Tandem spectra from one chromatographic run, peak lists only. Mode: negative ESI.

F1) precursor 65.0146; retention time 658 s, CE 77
65.0146; 999

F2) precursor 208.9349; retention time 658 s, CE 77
84.6693; 954
92.8977; 805
95.7132; 999
98.6407; 828
168.4566; 838

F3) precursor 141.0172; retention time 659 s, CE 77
59.0140; 999

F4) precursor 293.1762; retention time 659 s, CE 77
89.5182; 94
127.3088; 90
135.1896; 97
220.1469; 659
221.1552; 999
236.1054; 485

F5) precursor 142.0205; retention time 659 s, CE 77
56.8127; 96
59.0140; 856
59.0600; 99
60.0174; 999

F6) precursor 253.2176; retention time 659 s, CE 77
141.0489; 121
253.2179; 999

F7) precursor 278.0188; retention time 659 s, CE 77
54.5043; 488
64.5899; 486
108.2549; 492
127.8560; 633
170.9891; 558
173.0056; 999

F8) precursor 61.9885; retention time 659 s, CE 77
45.9935; 65
61.9885; 999

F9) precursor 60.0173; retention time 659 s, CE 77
60.0173; 999

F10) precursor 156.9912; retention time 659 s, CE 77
59.0139; 999
66.9907; 51

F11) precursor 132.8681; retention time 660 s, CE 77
40.3945; 46
63.6052; 37
79.9189; 40
82.7987; 43
118.5331; 38
123.8108; 42
132.8681; 999

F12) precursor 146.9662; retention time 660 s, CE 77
45.9936; 46
61.9885; 999
146.9665; 14

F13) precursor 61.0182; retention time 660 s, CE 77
61.0182; 999

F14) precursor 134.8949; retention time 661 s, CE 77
99.9260; 93
105.8512; 14
134.8950; 999

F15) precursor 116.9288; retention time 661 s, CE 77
43.8797; 15
45.4896; 17
69.1810; 19
90.9986; 21
91.5522; 17
99.9261; 324
104.6407; 16
116.9288; 999

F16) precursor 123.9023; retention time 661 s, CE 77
40.5592; 82
43.2362; 84
43.3178; 85
50.0657; 76
51.1916; 75
58.2044; 84
123.9023; 999

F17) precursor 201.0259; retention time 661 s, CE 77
59.0140; 999
157.0355; 70
157.1812; 25
201.0269; 102

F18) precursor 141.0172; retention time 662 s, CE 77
59.0140; 999

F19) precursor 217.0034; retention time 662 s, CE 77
59.0140; 999
100.8549; 43
116.9673; 43
174.9939; 260
217.0027; 101

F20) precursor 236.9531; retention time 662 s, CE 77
51.7263; 35
99.9261; 268
100.9335; 64
116.9288; 999
192.6412; 43

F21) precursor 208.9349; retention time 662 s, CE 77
56.7381; 901
83.2433; 966
95.7239; 999
112.4475; 933

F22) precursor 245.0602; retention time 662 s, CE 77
61.9887; 375
100.8980; 150
115.0048; 192
129.1037; 999
130.0883; 209
160.0825; 729
168.8809; 138
201.1256; 263

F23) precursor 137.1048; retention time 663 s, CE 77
99.9261; 350
137.1049; 999

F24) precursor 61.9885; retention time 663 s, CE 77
45.9935; 64
61.9885; 999

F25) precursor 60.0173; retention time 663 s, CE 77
60.0173; 999

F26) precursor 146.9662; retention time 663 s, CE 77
45.9935; 33
61.9885; 999
146.9658; 11

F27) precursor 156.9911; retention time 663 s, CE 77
58.5871; 66
59.0140; 999
59.6593; 50
72.6187; 59

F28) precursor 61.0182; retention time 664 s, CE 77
61.0182; 999

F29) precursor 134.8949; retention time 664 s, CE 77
41.8054; 16
51.5516; 19
78.7366; 16
99.9259; 145
126.5120; 18
134.8950; 999

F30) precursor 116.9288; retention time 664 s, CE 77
73.0297; 20
99.9260; 347
103.0706; 18
116.9288; 999

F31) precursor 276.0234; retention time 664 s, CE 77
107.9513; 147
168.9929; 999
171.0095; 639
171.0283; 166
185.0249; 451
187.0046; 173
197.0001; 381
229.0154; 469

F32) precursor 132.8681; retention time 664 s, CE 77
40.0262; 35
52.8970; 34
61.9648; 33
65.0222; 38
70.0095; 41
96.1252; 39
132.8681; 999

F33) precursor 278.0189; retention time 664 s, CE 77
101.8530; 539
170.9902; 702
173.0048; 999
220.9758; 720
231.0094; 764

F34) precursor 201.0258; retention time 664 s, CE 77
59.0139; 999
79.2311; 20
116.7734; 21
157.0366; 73
201.0266; 72

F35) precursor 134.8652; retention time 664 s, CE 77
42.7566; 37
43.8310; 30
50.3020; 35
86.4164; 32
99.9259; 266
134.8659; 999

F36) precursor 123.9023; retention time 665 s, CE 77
40.8158; 77
50.8697; 83
87.4387; 65
103.7216; 65
123.9022; 999

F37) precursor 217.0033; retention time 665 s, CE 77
59.0139; 999
166.8733; 37
174.9936; 251
212.0147; 34
217.0030; 88

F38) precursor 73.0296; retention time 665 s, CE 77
45.6364; 67
73.0297; 999

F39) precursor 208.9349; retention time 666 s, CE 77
46.9978; 909
59.9279; 778
63.0479; 736
64.0004; 856
67.9312; 792
69.0759; 958
69.0814; 722
70.0447; 945
72.9813; 769
79.9446; 720
80.9099; 744
106.1286; 761
125.9282; 839
135.1105; 821
135.8624; 895
142.8540; 999
152.9934; 950
157.1072; 808
162.2020; 783
181.9011; 856

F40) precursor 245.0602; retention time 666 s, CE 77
61.9884; 546
101.2695; 216
112.0260; 238
117.2158; 215
128.3161; 256
130.3104; 221
131.8023; 279
160.0828; 999

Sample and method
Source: Escherichia coli
Instrument: Thermo Orbitrap Exploris 240
Run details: dose: 4x MIC; material: bacterial cell pellet; strain: clinical isolate; time: 4 h
Project: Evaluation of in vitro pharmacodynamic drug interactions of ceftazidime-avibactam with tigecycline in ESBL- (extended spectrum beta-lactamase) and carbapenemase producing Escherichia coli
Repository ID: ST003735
